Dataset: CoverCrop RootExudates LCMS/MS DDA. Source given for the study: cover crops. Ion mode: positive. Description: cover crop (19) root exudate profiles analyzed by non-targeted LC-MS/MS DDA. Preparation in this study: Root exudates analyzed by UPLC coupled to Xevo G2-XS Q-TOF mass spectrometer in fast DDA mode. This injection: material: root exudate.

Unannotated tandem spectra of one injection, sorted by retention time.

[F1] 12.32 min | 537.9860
(106.0340, 3498);
(148.0781, 9162);
(205.0551, 3832);
(209.0953, 3667);
(241.0950, 4000);
(249.0546, 5498);
(256.2662, 7333);
(256.9762, 3667);
(288.1387, 3333);
(305.1519, 10000);
(337.2041, 4000);
(389.2476, 4000);
(471.2456, 4832);
(478.3256, 6997);
(497.2970, 3333);
(500.4232, 6333);
(500.4509, 4667);
(510.2493, 7498)

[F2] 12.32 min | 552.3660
(114.0992, 2500);
(117.0972, 5186);
(197.1661, 2407);
(206.0524, 2130);
(263.0025, 2407);
(265.0747, 5279);
(301.2954, 3797);
(312.2827, 2686);
(322.2856, 2316);
(357.3167, 5558);
(394.8863, 10000);
(405.3099, 3519);
(419.0493, 5000);
(454.0898, 2130);
(526.7934, 2407);
(534.5653, 3056);
(537.7047, 7688);
(552.3723, 3335)

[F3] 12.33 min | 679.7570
(105.0706, 5835);
(141.9175, 9168);
(242.1562, 5556);
(243.1997, 6946);
(357.1463, 5556);
(381.1526, 6111);
(403.1690, 5835);
(457.7694, 6391);
(463.3510, 5556);
(466.0774, 5835);
(489.3034, 6391);
(498.9738, 6391);
(504.2344, 10000);
(595.8843, 5835);
(625.3987, 6946);
(633.3821, 6667);
(638.4990, 6667);
(663.3779, 6946)

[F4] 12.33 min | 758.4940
(89.0603, 4002);
(179.1045, 3500);
(184.0671, 3500);
(184.0768, 3334);
(287.1870, 4666);
(355.2452, 4666);
(427.2234, 3334);
(504.4705, 3668);
(538.1495, 4333);
(560.3814, 4167);
(598.8400, 5334);
(629.4604, 4501);
(656.4390, 7832);
(705.7594, 4167);
(712.3110, 4501);
(731.4487, 10000);
(742.9612, 3668);
(744.2384, 3668)

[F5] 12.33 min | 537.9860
(143.0952, 4727);
(150.0643, 5640);
(161.0561, 4364);
(165.0986, 4364);
(171.1006, 5819);
(283.1517, 4548);
(303.1290, 3820);
(326.0860, 4183);
(366.3428, 4910);
(379.2853, 4364);
(382.2345, 3637);
(456.3282, 6549);
(470.2379, 3637);
(471.2460, 7641);
(490.7631, 4002);
(492.0703, 10000);
(494.3703, 5640);
(497.3995, 4727)

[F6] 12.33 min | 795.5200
(133.0856, 150);
(166.1314, 174);
(255.1584, 214);
(261.2569, 214);
(284.2716, 100);
(291.2100, 100);
(346.2714, 159);
(355.7147, 140);
(417.7585, 100);
(528.6602, 115);
(542.6263, 100);
(546.8536, 140);
(600.7638, 135);
(626.8130, 164);
(704.5726, 135);
(734.4896, 100);
(773.7949, 105);
(795.5261, 10000)

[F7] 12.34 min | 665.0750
(114.0929, 5816);
(118.0865, 7211);
(311.2890, 4654);
(342.1813, 5351);
(445.2535, 5351);
(451.2010, 4654);
(465.3372, 4886);
(483.8039, 5119);
(525.0680, 4654);
(559.4036, 8605);
(595.3176, 5119);
(605.4374, 5583);
(606.4347, 5583);
(608.1971, 4886);
(624.9850, 7675);
(625.0888, 8605);
(640.7479, 9307);
(653.5599, 10000)

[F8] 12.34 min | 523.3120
(96.9249, 8702);
(107.9635, 3507);
(133.0884, 3378);
(139.0791, 3638);
(147.1601, 4028);
(177.1666, 2729);
(190.9907, 3897);
(201.1277, 2729);
(219.1563, 2729);
(268.3013, 4805);
(296.9392, 3117);
(299.1042, 2729);
(328.9096, 10000);
(377.2258, 3638);
(403.2388, 5195);
(409.2271, 3117);
(463.3696, 3248);
(470.4602, 4805)

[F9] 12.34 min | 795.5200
(342.2242, 148);
(505.0143, 131);
(565.2704, 177);
(575.1681, 399);
(587.9669, 137);
(588.9134, 205);
(606.9916, 171);
(624.5182, 125);
(648.3401, 211);
(653.3705, 159);
(659.4557, 154);
(675.1740, 165);
(683.2232, 131);
(761.4497, 763);
(778.5131, 171);
(782.5142, 165);
(786.5027, 137);
(795.5258, 10000)

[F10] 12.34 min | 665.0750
(71.0829, 804);
(117.0907, 971);
(117.0974, 904);
(244.0951, 904);
(272.1417, 804);
(287.0934, 1105);
(311.2989, 1105);
(393.1476, 737);
(438.3514, 871);
(496.9796, 1875);
(524.4794, 2943);
(532.4906, 1875);
(540.3424, 1607);
(575.4829, 1038);
(625.0214, 904);
(629.5636, 837);
(638.3980, 770);
(665.0789, 10000)

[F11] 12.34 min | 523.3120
(81.0693, 4196);
(107.0782, 6292);
(112.8993, 5807);
(123.1212, 3066);
(220.0962, 3066);
(230.2525, 4196);
(269.0693, 4196);
(295.2334, 3226);
(312.9524, 4517);
(334.3047, 3710);
(346.2428, 3389);
(354.1931, 3550);
(354.2715, 5486);
(362.3214, 10000);
(403.2437, 3226);
(467.2848, 3873);
(495.3317, 5972);
(505.0404, 3550)

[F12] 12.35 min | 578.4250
(142.0571, 4900);
(159.1226, 7842);
(187.0782, 8818);
(235.1152, 4312);
(265.2263, 10000);
(295.2463, 4706);
(297.1203, 5685);
(301.1334, 3921);
(301.2049, 5488);
(305.2445, 3921);
(313.0962, 4900);
(333.1857, 4115);
(347.1970, 5097);
(447.2850, 4115);
(467.3065, 8230);
(534.6672, 4509);
(543.4377, 4900);
(560.4343, 8036)

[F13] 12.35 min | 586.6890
(100.1053, 3647);
(105.0730, 7762);
(147.0882, 10000);
(159.1242, 2940);
(298.1300, 2353);
(330.2506, 2470);
(402.1043, 2470);
(466.8387, 2353);
(467.1773, 2940);
(475.1818, 3410);
(489.3593, 5880);
(526.4437, 2353);
(527.4429, 2353);
(545.3080, 2353);
(550.4193, 2353);
(567.3721, 3295);
(573.4510, 3295);
(579.9648, 3058)

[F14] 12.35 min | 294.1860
(91.0523, 5090);
(93.0733, 7092);
(103.0524, 4729);
(133.1049, 3819);
(134.0702, 3638);
(145.0950, 4184);
(165.0814, 3638);
(166.1340, 3819);
(169.9995, 3819);
(199.0337, 10000);
(208.1258, 4364);
(219.0987, 4001);
(223.1267, 4184);
(223.1405, 6731);
(279.0963, 4184);
(279.1671, 5636);
(279.2082, 6181);
(294.1885, 8183)

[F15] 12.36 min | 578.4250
(83.0876, 6121);
(150.1410, 2837);
(173.1182, 4180);
(221.2352, 10000);
(289.0479, 3284);
(298.2686, 4477);
(300.1400, 2985);
(302.0422, 3732);
(309.1482, 3284);
(372.7300, 4031);
(387.2426, 3284);
(421.2793, 2837);
(481.3693, 3284);
(542.3521, 4330);
(543.3969, 2985);
(547.2067, 3284);
(549.2534, 2985);
(554.0037, 3732)

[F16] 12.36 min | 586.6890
(91.0621, 6735);
(157.0887, 4694);
(165.0907, 6326);
(166.0969, 6120);
(170.9656, 4694);
(182.8887, 5306);
(184.0782, 5918);
(237.1602, 5715);
(305.1506, 6735);
(329.2482, 4897);
(458.2264, 10000);
(468.4096, 4897);
(472.2498, 6326);
(489.3528, 5103);
(489.3771, 5103);
(501.2756, 7141);
(547.2929, 7347);
(570.4209, 6120)

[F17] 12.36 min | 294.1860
(72.0942, 3919);
(105.0669, 5269);
(133.0674, 5406);
(134.0728, 2973);
(136.0258, 3108);
(139.0428, 10000);
(151.0630, 3378);
(165.0392, 7838);
(193.9771, 3513);
(195.1540, 3513);
(205.0897, 3378);
(210.1264, 5947);
(223.1321, 3244);
(224.1534, 3919);
(230.1451, 7569);
(265.0883, 3108);
(279.1201, 3108);
(294.1902, 5406)

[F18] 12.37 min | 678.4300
(117.0927, 5000);
(125.1334, 6248);
(193.1256, 4166);
(213.1227, 9790);
(267.1596, 5417);
(281.1567, 4790);
(281.2469, 5417);
(335.1753, 6248);
(352.2637, 4372);
(405.2736, 6248);
(454.2664, 5207);
(470.3759, 4583);
(544.6528, 6459);
(554.8774, 10000);
(567.9836, 4372);
(635.1857, 5417);
(638.4092, 5831);
(650.0685, 5000)

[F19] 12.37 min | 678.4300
(117.0542, 3176);
(147.1068, 3176);
(157.1036, 3176);
(186.1288, 3335);
(203.9704, 4923);
(221.1217, 3969);
(251.1691, 5559);
(263.0807, 3176);
(389.2663, 4288);
(440.9141, 3494);
(445.2668, 5241);
(486.3134, 4288);
(539.3727, 3176);
(563.9985, 6351);
(564.3486, 10000);
(594.3336, 4129);
(620.3914, 3969);
(673.9291, 4445)

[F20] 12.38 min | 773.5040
(194.9986, 104);
(197.0056, 94);
(201.1451, 104);
(217.0487, 119);
(217.0961, 99);
(252.8769, 104);
(295.0356, 109);
(325.2109, 149);
(357.1590, 194);
(370.1223, 99);
(426.3761, 94);
(493.9674, 199);
(517.3608, 99);
(624.8735, 149);
(682.0700, 119);
(707.3985, 99);
(758.8054, 104);
(773.5112, 10000)

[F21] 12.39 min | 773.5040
(176.0995, 93);
(195.0180, 93);
(281.1377, 182);
(340.2197, 114);
(367.2742, 148);
(371.1239, 93);
(408.1151, 101);
(494.4168, 106);
(506.9831, 101);
(610.8551, 97);
(612.6615, 106);
(665.6462, 152);
(669.0660, 101);
(729.9962, 203);
(736.9902, 249);
(737.7454, 173);
(752.1241, 93);
(773.5093, 10000)

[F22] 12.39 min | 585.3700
(79.0541, 3571);
(98.9169, 3571);
(101.0691, 8567);
(165.1685, 4642);
(175.1108, 4284);
(235.0579, 3929);
(307.1917, 4823);
(319.1479, 3750);
(355.9052, 5000);
(357.1492, 5000);
(438.7610, 4642);
(474.1956, 3750);
(485.3182, 6071);
(529.2810, 3750);
(541.3533, 4465);
(549.6133, 5358);
(562.0114, 10000);
(567.4645, 7858)

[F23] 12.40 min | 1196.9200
(117.0881, 8663);
(159.1400, 3466);
(175.1319, 5332);
(176.1324, 2533);
(191.9526, 3066);
(233.1779, 3332);
(262.1525, 7063);
(435.3161, 10000);
(868.4846, 2932);
(1022.6348, 3332);
(1081.7798, 2666);
(1152.8829, 4132);
(1157.8041, 6132);
(1161.7109, 2800);
(1174.8601, 3200);
(1179.8370, 5332);
(1179.8772, 4932);
(1180.8397, 2932)

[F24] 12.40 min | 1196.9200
(117.0915, 10000);
(233.1766, 4903);
(233.8170, 3727);
(291.2103, 4708);
(407.3063, 5491);
(523.3918, 4119);
(581.4042, 3922);
(661.6651, 7453);
(668.9642, 5097);
(707.4776, 4509);
(841.3955, 4509);
(939.0915, 3922);
(1084.2356, 4708);
(1090.7217, 4708);
(1151.4559, 5097);
(1178.7356, 4708);
(1179.2141, 5097);
(1189.7621, 4708)

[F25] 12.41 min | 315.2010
(109.0629, 2025);
(123.1162, 2300);
(135.1177, 2208);
(174.1253, 3313);
(181.1046, 2025);
(187.1217, 2393);
(209.2439, 2208);
(215.1306, 2208);
(216.1848, 2300);
(229.1405, 2484);
(243.1382, 2208);
(259.1617, 6380);
(259.1714, 10000);
(259.1851, 6901);
(260.1506, 2208);
(273.1090, 2208);
(287.1683, 4691);
(300.2151, 5152)

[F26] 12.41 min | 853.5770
(145.1295, 333);
(223.0693, 351);
(251.0976, 491);
(448.1940, 368);
(455.2531, 368);
(495.3726, 438);
(586.9981, 351);
(595.8276, 473);
(625.2712, 351);
(638.5921, 421);
(643.9413, 351);
(736.9879, 333);
(772.9363, 333);
(786.5628, 385);
(808.4503, 368);
(809.5549, 491);
(811.4636, 421);
(853.5819, 10000)

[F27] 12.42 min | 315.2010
(71.0568, 1667);
(93.0680, 1094);
(127.9904, 990);
(161.0618, 1510);
(184.9783, 1146);
(195.1091, 990);
(224.1380, 1250);
(243.1229, 1562);
(259.0952, 1042);
(259.1314, 1302);
(259.1682, 10000);
(259.2790, 1146);
(260.1197, 1823);
(260.1740, 2240);
(273.1112, 1042);
(300.2157, 7812);
(301.0990, 1146);
(301.1931, 1354)

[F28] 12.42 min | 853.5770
(331.2005, 390);
(430.3238, 242);
(430.4229, 242);
(444.7033, 538);
(453.1702, 242);
(577.2985, 323);
(590.3957, 269);
(597.2350, 417);
(614.3552, 269);
(648.1480, 296);
(734.4602, 269);
(734.4951, 363);
(769.8161, 255);
(770.9012, 309);
(796.4512, 282);
(797.5964, 242);
(835.7198, 309);
(853.5819, 10000)

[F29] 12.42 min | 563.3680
(101.0630, 573);
(127.1492, 533);
(138.1342, 986);
(139.0432, 513);
(216.9184, 572);
(223.9796, 1085);
(249.1615, 493);
(251.0408, 493);
(323.2484, 769);
(351.2797, 769);
(413.2728, 1065);
(417.2971, 986);
(441.8001, 1302);
(451.3137, 828);
(477.2377, 533);
(487.3235, 493);
(537.6776, 868);
(563.3751, 10000)

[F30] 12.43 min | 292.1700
(80.9523, 4559);
(91.0553, 5399);
(95.0546, 3360);
(124.0884, 3001);
(135.0725, 3360);
(140.9649, 3960);
(207.0984, 4320);
(207.1104, 6601);
(209.1180, 10000);
(223.1389, 3240);
(249.1402, 3960);
(251.0505, 3121);
(262.0729, 3360);
(263.0757, 3480);
(264.3078, 3121);
(277.0903, 5881);
(277.1822, 4559);
(277.1972, 3600)

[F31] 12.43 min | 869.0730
(69.0667, 862);
(336.9790, 453);
(426.1782, 544);
(439.0540, 453);
(465.1783, 657);
(481.8441, 499);
(529.2220, 499);
(666.3334, 499);
(671.3377, 544);
(734.0721, 544);
(735.8438, 590);
(739.8867, 975);
(781.5699, 590);
(822.5212, 476);
(836.5023, 476);
(839.4715, 567);
(861.5428, 771);
(869.0757, 10000)

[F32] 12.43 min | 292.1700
(119.0869, 4066);
(143.0872, 4066);
(149.0158, 5557);
(149.0232, 7320);
(163.0959, 4407);
(185.1327, 4407);
(198.0508, 4066);
(201.0564, 4914);
(209.1219, 4914);
(219.1763, 4407);
(222.1267, 4914);
(249.1298, 4407);
(250.1384, 5083);
(251.0463, 9318);
(275.1764, 6441);
(276.0716, 5083);
(277.0923, 10000);
(279.1997, 5931)

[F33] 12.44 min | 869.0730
(140.0666, 645);
(177.0895, 680);
(274.1485, 1038);
(425.3948, 645);
(426.7857, 2971);
(493.1085, 716);
(526.3328, 1647);
(533.3628, 716);
(584.0301, 859);
(585.1395, 716);
(754.6010, 645);
(769.9918, 1110);
(777.5371, 823);
(786.9899, 1074);
(823.5106, 787);
(823.5804, 1181);
(826.6334, 716);
(869.0729, 10000)

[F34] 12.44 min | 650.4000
(217.1051, 3334);
(256.1008, 3067);
(267.1163, 2400);
(270.1231, 2400);
(293.1982, 10000);
(393.2006, 2400);
(416.2816, 2400);
(464.3316, 5066);
(474.4257, 2533);
(478.3080, 6134);
(545.6671, 2801);
(578.2402, 2533);
(579.5283, 2400);
(591.3666, 3467);
(594.3655, 2668);
(603.3939, 2668);
(633.3664, 3467);
(636.0378, 2801)

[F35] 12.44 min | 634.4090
(103.0614, 4816);
(159.1302, 4074);
(159.1458, 9632);
(186.1381, 7961);
(193.1312, 10000);
(198.8629, 4074);
(245.0855, 4445);
(317.1276, 4074);
(317.2152, 7039);
(335.2173, 4445);
(342.1328, 5000);
(393.1992, 4261);
(441.2605, 4261);
(477.3172, 5555);
(504.3878, 5371);
(546.3753, 5926);
(550.3871, 5000);
(599.3920, 6113)

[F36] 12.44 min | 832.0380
(59.0389, 739);
(147.0656, 1170);
(203.1668, 831);
(221.0838, 1262);
(235.1349, 708);
(245.1433, 893);
(281.0444, 708);
(281.0555, 1940);
(282.0535, 739);
(300.9033, 708);
(355.0682, 8940);
(355.0820, 2874);
(356.0804, 2310);
(577.1338, 1108);
(622.8895, 862);
(765.4031, 1847);
(815.6614, 770);
(832.0488, 10000)

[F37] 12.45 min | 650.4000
(100.1126, 541);
(103.0742, 516);
(157.1019, 851);
(245.1416, 593);
(361.1077, 1444);
(410.1964, 645);
(414.2164, 541);
(429.7582, 567);
(519.8978, 670);
(535.0156, 696);
(551.1570, 773);
(567.1191, 645);
(576.3394, 980);
(610.4028, 645);
(610.4919, 567);
(615.4824, 902);
(631.8987, 722);
(650.4097, 10000)

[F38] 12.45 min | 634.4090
(191.1371, 5263);
(193.1319, 9474);
(250.1867, 8948);
(264.2342, 7630);
(351.3035, 7896);
(386.7437, 5263);
(389.2477, 7896);
(402.9920, 10000);
(417.2764, 8422);
(443.2465, 5263);
(459.2625, 5263);
(465.3482, 7370);
(483.7967, 6315);
(506.2601, 5263);
(594.2241, 5526);
(599.4460, 7630);
(608.3696, 5263);
(618.3300, 8156)

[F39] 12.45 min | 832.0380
(117.0963, 1064);
(175.1306, 690);
(188.0981, 776);
(222.0909, 1351);
(281.0482, 1984);
(355.0706, 10000);
(356.0840, 1150);
(391.0574, 748);
(405.1702, 805);
(429.0899, 1837);
(430.1004, 2329);
(453.2849, 776);
(504.9235, 776);
(563.0828, 834);
(711.1477, 748);
(765.4094, 834);
(823.5410, 719);
(832.0401, 6226)

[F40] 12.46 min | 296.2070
(95.0465, 840);
(119.0901, 553);
(124.0467, 775);
(130.1233, 597);
(135.0912, 597);
(142.9652, 575);
(158.1528, 509);
(171.1025, 818);
(177.1634, 641);
(200.1498, 1062);
(238.1572, 2434);
(255.1247, 531);
(256.0872, 553);
(256.2630, 10000);
(267.1202, 553);
(267.1969, 730);
(268.1852, 663);
(280.1100, 797)

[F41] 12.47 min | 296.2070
(88.0754, 1562);
(100.0440, 1562);
(105.0675, 1562);
(119.0822, 2967);
(121.1051, 1796);
(130.1222, 2655);
(133.0026, 2030);
(147.1217, 1874);
(148.1135, 4996);
(153.1278, 2812);
(184.1106, 1639);
(187.1499, 1639);
(197.1185, 2108);
(253.1821, 1874);
(256.2604, 10000);
(256.2740, 4466);
(268.0100, 1796);
(281.1097, 1796)

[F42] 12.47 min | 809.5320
(103.0736, 305);
(115.0748, 254);
(133.0897, 280);
(145.0894, 356);
(251.1928, 305);
(281.1740, 356);
(468.8748, 292);
(491.8733, 254);
(508.4039, 292);
(576.9986, 254);
(577.0486, 496);
(635.7260, 483);
(665.1078, 1487);
(665.2051, 280);
(709.4806, 737);
(712.4376, 928);
(801.4767, 254);
(809.5318, 10000)

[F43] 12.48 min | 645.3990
(177.1145, 4034);
(189.0539, 4523);
(198.1676, 3789);
(205.1423, 2567);
(315.1787, 8309);
(412.1931, 2689);
(446.3218, 2934);
(477.1931, 2567);
(491.3001, 2567);
(545.2111, 4765);
(605.3119, 3055);
(611.9119, 5134);
(612.4086, 10000);
(613.4132, 2934);
(627.0504, 2689);
(627.4727, 4644);
(628.4269, 2689);
(628.4943, 5255)

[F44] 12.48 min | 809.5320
(80.9522, 307);
(87.1016, 365);
(213.1483, 292);
(233.1737, 438);
(353.2029, 350);
(397.2492, 365);
(482.3590, 307);
(529.3913, 467);
(531.9174, 307);
(585.2388, 350);
(616.3549, 307);
(688.9089, 555);
(706.3077, 467);
(709.4858, 307);
(725.4477, 277);
(748.0821, 438);
(751.5119, 277);
(809.5408, 10000)

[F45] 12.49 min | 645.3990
(89.0619, 580);
(159.1380, 663);
(199.2140, 718);
(299.1859, 580);
(327.2509, 636);
(451.1563, 580);
(456.2044, 746);
(469.1794, 580);
(509.7540, 1354);
(514.4044, 663);
(540.4598, 995);
(608.4647, 1050);
(609.4944, 1105);
(610.4601, 636);
(611.4158, 829);
(612.4209, 1161);
(612.9047, 1188);
(645.4077, 10000)

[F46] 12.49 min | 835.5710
(213.0749, 228);
(221.0863, 466);
(283.0627, 238);
(356.0742, 388);
(356.0847, 501);
(357.0674, 585);
(472.7315, 228);
(478.7574, 358);
(508.9349, 228);
(535.4293, 293);
(537.7136, 249);
(557.1436, 336);
(618.5140, 228);
(678.7069, 314);
(767.8856, 325);
(789.4284, 520);
(791.5373, 390);
(835.5714, 10000)

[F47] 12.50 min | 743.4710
(311.2973, 1074);
(311.3399, 1120);
(351.2281, 1074);
(393.7417, 1027);
(397.2815, 1120);
(405.1286, 1120);
(429.2003, 1260);
(559.3906, 1307);
(573.3661, 1447);
(603.4293, 1866);
(603.4512, 1120);
(603.4744, 1680);
(603.5332, 3562);
(603.5504, 1120);
(608.3841, 1167);
(659.8232, 1120);
(663.4686, 1120);
(743.4776, 10000)

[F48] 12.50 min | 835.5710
(281.0489, 425);
(317.2546, 535);
(343.0178, 394);
(355.0703, 425);
(356.0619, 584);
(357.0737, 614);
(431.1088, 724);
(492.7964, 472);
(536.4850, 346);
(539.3611, 362);
(550.2616, 378);
(565.5249, 551);
(640.3778, 346);
(750.4449, 409);
(751.5337, 346);
(814.7785, 1527);
(819.6677, 992);
(835.5795, 10000)

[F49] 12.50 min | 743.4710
(95.0820, 2779);
(194.1125, 3473);
(211.1351, 2639);
(276.1136, 3194);
(311.2934, 4217);
(311.3046, 3333);
(356.2378, 3612);
(495.3677, 3055);
(544.3837, 3333);
(555.2296, 4445);
(562.0155, 2918);
(602.4659, 2779);
(603.4492, 6820);
(603.4678, 3473);
(603.5273, 10000);
(685.4075, 3194);
(711.4376, 3055);
(729.7551, 2779)

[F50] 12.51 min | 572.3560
(101.0590, 6064);
(133.0968, 7276);
(138.1318, 6064);
(161.1322, 7276);
(187.0270, 6970);
(224.1289, 7276);
(253.2265, 5458);
(285.0145, 10000);
(304.1262, 6064);
(320.2395, 7276);
(461.6977, 5458);
(491.2307, 5759);
(492.2013, 6364);
(516.3085, 8488);
(527.2632, 8488);
(530.3255, 5458);
(536.4003, 5759);
(547.3544, 6364)

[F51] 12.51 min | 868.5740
(361.2577, 422);
(442.2609, 606);
(452.8252, 331);
(597.7570, 404);
(611.2844, 331);
(616.4500, 349);
(640.9595, 404);
(663.4321, 349);
(708.7432, 349);
(708.9364, 441);
(714.7444, 441);
(795.9954, 478);
(796.0822, 349);
(804.3622, 367);
(823.5433, 386);
(834.0347, 441);
(863.8878, 367);
(868.5703, 10000)

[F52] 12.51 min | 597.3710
(175.1396, 4762);
(217.0455, 7618);
(222.0947, 7858);
(253.1630, 6427);
(282.0455, 5716);
(319.2219, 4762);
(326.0370, 5000);
(393.9425, 8809);
(397.3129, 6427);
(463.0728, 6667);
(482.2346, 5235);
(491.9350, 10000);
(492.2938, 5000);
(510.8232, 5951);
(515.2720, 7382);
(517.1265, 7618);
(570.3224, 5716);
(582.0331, 7858)

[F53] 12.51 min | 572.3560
(107.9754, 582);
(177.1138, 493);
(185.0086, 405);
(198.1230, 352);
(246.0875, 529);
(250.2196, 370);
(251.1775, 511);
(261.2137, 352);
(351.1959, 423);
(384.3113, 458);
(416.3016, 405);
(432.2568, 441);
(472.4650, 441);
(479.4243, 458);
(516.3134, 423);
(517.2653, 493);
(557.3940, 775);
(572.3595, 10000)

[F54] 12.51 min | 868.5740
(243.1693, 407);
(265.1806, 386);
(291.1819, 944);
(477.3810, 450);
(595.3671, 793);
(601.1010, 536);
(649.9341, 622);
(665.7055, 407);
(723.4434, 450);
(749.5679, 708);
(771.8915, 536);
(832.5335, 386);
(834.5215, 429);
(868.5743, 10000)

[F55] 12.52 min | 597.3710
(87.0512, 6881);
(93.0733, 3506);
(97.0622, 5712);
(115.0769, 2727);
(175.1375, 4805);
(219.1201, 2727);
(277.1982, 2727);
(286.6832, 5195);
(318.2368, 3117);
(319.0692, 10000);
(323.1267, 3506);
(326.8246, 2987);
(368.2268, 2856);
(379.1414, 2856);
(420.3459, 3117);
(453.2041, 3377);
(551.3577, 5195);
(561.4886, 5195)

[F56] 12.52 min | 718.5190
(157.9200, 526);
(175.1434, 346);
(279.1967, 290);
(317.1210, 622);
(322.9930, 457);
(373.1684, 318);
(389.2477, 346);
(559.3849, 332);
(567.3837, 332);
(577.4822, 484);
(577.5205, 10000);
(577.8650, 346);
(578.5271, 3513);
(685.4622, 346);
(685.4895, 526);
(695.9429, 332);
(714.8458, 304);
(718.5136, 401)

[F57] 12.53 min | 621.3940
(91.0533, 453);
(121.1040, 579);
(157.1063, 630);
(219.1365, 881);
(243.1470, 957);
(249.1989, 453);
(261.2127, 630);
(310.2323, 504);
(323.3175, 604);
(356.2645, 604);
(378.1289, 504);
(429.2837, 529);
(431.8535, 453);
(453.2155, 579);
(459.3122, 504);
(540.3317, 831);
(593.7039, 579);
(621.4032, 10000)

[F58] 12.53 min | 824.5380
(180.9109, 291);
(185.0809, 322);
(189.0521, 307);
(426.2649, 752);
(429.2201, 291);
(497.2617, 322);
(499.2377, 399);
(571.2572, 475);
(573.3935, 721);
(601.6558, 322);
(710.8269, 322);
(712.0478, 291);
(729.5384, 338);
(743.3785, 552);
(794.4966, 414);
(820.0563, 384);
(821.5671, 338);
(824.5447, 10000)

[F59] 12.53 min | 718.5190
(101.0962, 491);
(117.0884, 361);
(175.1306, 649);
(220.9552, 390);
(257.9830, 462);
(312.1449, 390);
(540.6581, 332);
(544.4147, 332);
(577.3148, 332);
(577.4820, 515);
(577.5195, 10000);
(578.4949, 346);
(578.5237, 4487);
(593.3992, 476);
(639.9607, 332);
(681.4404, 418);
(685.4626, 563);
(685.4870, 563)

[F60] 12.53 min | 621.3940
(117.9607, 395);
(139.1145, 1047);
(140.0699, 454);
(223.1337, 671);
(243.0704, 573);
(294.2078, 514);
(295.2016, 592);
(334.1837, 514);
(340.3572, 415);
(432.2582, 474);
(433.2499, 395);
(452.3159, 967);
(580.9645, 435);
(583.3317, 395);
(588.3639, 415);
(593.3690, 395);
(602.0502, 514);
(621.3978, 10000)
